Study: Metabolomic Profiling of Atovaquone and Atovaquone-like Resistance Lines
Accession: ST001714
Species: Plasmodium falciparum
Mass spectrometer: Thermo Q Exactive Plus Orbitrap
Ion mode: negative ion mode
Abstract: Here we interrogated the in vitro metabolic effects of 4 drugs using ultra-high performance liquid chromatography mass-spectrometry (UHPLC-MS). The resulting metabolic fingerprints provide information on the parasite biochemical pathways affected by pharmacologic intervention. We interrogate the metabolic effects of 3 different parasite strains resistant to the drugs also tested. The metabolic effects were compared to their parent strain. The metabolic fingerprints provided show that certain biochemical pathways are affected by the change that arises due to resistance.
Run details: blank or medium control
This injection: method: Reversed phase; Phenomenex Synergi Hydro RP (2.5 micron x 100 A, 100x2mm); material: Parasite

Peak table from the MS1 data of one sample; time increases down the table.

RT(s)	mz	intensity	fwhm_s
1169	362.282	1.3e5	6
1169	255.160	7.7e4	14
1169	521.360	6.4e4	6
1169	323.198	6.0e4	5
1169	444.308	5.7e4	9
1170	251.153	9.3e4	6
1170	368.245	2.9e5	25
1170	386.255	1.7e5	21
1170	348.218	9.6e4	23
1170	330.185	9.2e4	6
1171	425.339	3.2e5	8
1171	290.176	2.1e5	6
1171	358.224	1.9e5	83
1171	439.318	1.5e5	15
1171	382.260	1.4e5	24
1171	318.229	1.4e5	15
1171	491.347	1.3e5	6
1171	457.365	1.2e5	12
1171	257.176	1.2e5	5
1171	526.496	1.0e5	8
1171	356.317	9.0e4	22
1171	350.282	7.6e4	6
1171	719.570	7.5e4	6
1171	381.248	7.5e4	6
1171	306.185	7.2e4	11
1171	570.522	7.0e4	9
1171	424.355	6.7e4	8
1171	364.250	6.6e4	28
1171	362.246	5.8e4	6
1171	501.250	5.5e4	11
1171	250.201	5.4e4	6
1171	372.276	5.3e4	9
1171	252.161	3.2e5	8
1171	395.244	3.2e5	5
1171	471.362	1.8e5	6
1171	621.522	1.1e5	5
1171	692.560	9.2e4	5
1171	611.538	6.8e4	6
1172	609.522	1.7e5	6
1172	593.527	1.2e5	5
1172	607.506	6.9e4	7
1172	401.266	6.2e4	22
1172	430.338	5.8e4	7
1172	576.512	5.5e4	5
1173	515.368	3.8e5	6
1173	514.372	1.8e5	7
1173	740.512	1.4e5	6
1173	314.939	9.0e4	6
1173	485.433	6.8e4	6
1173	431.335	3.8e5	7
1173	277.145	3.6e5	5
1173	653.621	1.9e5	5
1173	422.295	1.2e5	6
1173	597.522	1.1e5	6
1173	328.250	1.0e5	9
1173	675.603	8.8e4	5
1173	316.936	8.3e4	6
1173	462.341	8.3e4	6
1173	625.517	6.6e4	7
1173	329.209	6.5e4	6
1173	350.897	5.8e4	4
1173	446.347	5.8e4	6
1173	419.330	5.5e4	11
1173	542.367	5.3e4	5
1173	595.506	5.3e4	5
1174	313.250	2.3e5	13
1174	439.354	2.0e5	12
1174	350.234	1.9e5	31
1174	463.337	1.4e5	7
1174	543.363	1.1e5	7
1174	640.564	8.3e4	4
1174	481.201	5.8e4	6
1174	626.549	5.5e4	6
1174	324.255	5.5e4	23
1174	421.271	2.4e5	11
1174	349.227	1.9e5	6
1174	470.397	1.0e5	8
1174	555.475	8.5e4	6
1174	426.323	6.6e4	9
1174	403.274	6.4e4	6
1174	376.245	6.0e4	4
1174	351.224	6.0e4	6
1175	373.271	2.6e5	13
1175	314.234	1.9e5	7
1175	487.301	1.7e5	6
1175	362.255	1.1e5	6
1175	486.304	8.3e4	6
1175	418.967	2.3e5	6
1175	342.265	8.9e4	8
1175	838.941	7.9e4	6
1175	396.972	5.7e4	5
1175	481.348	5.5e4	13
1176	608.538	1.1e5	5
1177	256.192	2.7e5	7
1177	412.271	1.9e5	25
1177	317.200	1.6e5	6
1177	365.281	1.6e5	6
1177	269.131	1.3e5	5
1177	508.376	1.1e5	7
1177	321.255	7.6e4	12
1177	282.227	5.4e4	5
1178	279.244	2.0e5	5
1178	293.176	5.5e4	11
1178	409.308	2.1e5	7
1179	497.233	8.2e4	6
1180	469.438	2.8e5	19
1180	256.228	2.6e5	7
1180	337.250	2.2e5	10
1180	557.490	1.3e5	5
1180	471.381	1.1e5	8
1180	480.381	8.8e4	5
1180	424.344	8.4e4	7
1180	377.294	8.1e4	7
1180	292.205	7.7e4	5
1180	485.396	7.0e4	6
1180	351.219	6.5e4	5
1180	556.433	6.4e4	4
1180	579.472	6.1e4	4
1180	626.439	5.9e4	6
1180	496.412	5.5e4	4
1180	455.277	5.4e4	16
1180	470.360	5.3e4	6
1180	644.381	3.5e5	5
1180	459.345	2.6e5	5
1180	511.375	2.2e5	6
1180	596.465	2.0e5	5
1180	514.423	1.8e5	6
1180	529.386	1.6e5	6
1180	544.433	1.5e5	5
1180	528.402	1.3e5	5
1180	501.391	1.2e5	6
1180	540.402	1.2e5	6
1180	525.391	1.0e5	6
1180	480.417	1.0e5	9
1180	516.402	6.7e4	6
1180	540.438	6.0e4	5
1180	509.396	5.9e4	5
1180	562.451	5.8e4	3
1180	545.381	5.3e4	4
1181	572.501	3.6e5	5
1181	586.481	2.4e5	6
1181	370.216	1.3e5	5
1181	479.311	1.2e5	8
1181	598.444	1.1e5	7
1181	539.407	1.0e5	6
1181	736.508	9.8e4	4
1181	515.407	3.7e5	8
1181	389.303	3.5e5	6
1181	326.165	2.4e5	6
1181	334.208	2.2e5	6
1181	497.396	1.8e5	6
1181	572.465	1.1e5	6
1181	561.391	7.5e4	7
1182	582.449	3.1e5	8
1182	529.422	2.6e5	5
1182	350.217	2.3e5	6
1182	584.465	2.3e5	8
1182	583.434	1.5e5	8
1182	568.433	1.5e5	6
1182	349.220	1.3e5	7
1182	526.423	1.3e5	5
1182	424.307	1.2e5	5
1182	427.354	1.2e5	12
1182	600.460	1.1e5	8
1182	580.434	1.0e5	18
1182	309.255	9.9e4	7
1182	457.329	8.8e4	9
1182	566.454	8.6e4	9
1182	599.428	7.3e4	5
1182	564.439	7.0e4	8
1182	495.381	6.8e4	7
1182	322.223	6.3e4	7
1182	369.248	6.1e4	13
1182	331.240	5.5e4	11
1182	531.402	1.7e5	6
1182	567.439	1.7e5	8
1182	530.418	1.5e5	8
1182	369.313	1.4e5	8
1182	387.287	1.4e5	21
1182	598.481	7.1e4	7
1182	353.253	6.9e4	14
1182	298.164	6.9e4	7
1182	553.423	6.3e4	8
1182	347.255	5.7e4	5
1183	535.373	3.0e5	5
1183	612.331	9.5e4	6
1183	542.417	8.5e4	8
1183	581.418	7.8e4	9
1183	517.130	7.7e4	6
1183	473.231	6.0e4	7
1183	648.496	5.7e4	8
1184	308.200	2.7e5	6
1184	396.276	2.5e5	11
1184	421.156	2.1e5	6
1184	397.271	2.0e5	40
1184	499.376	1.7e5	8
1184	457.402	1.3e5	22
1184	617.454	1.2e5	5
1184	651.460	6.5e4	5
1184	570.449	6.5e4	8
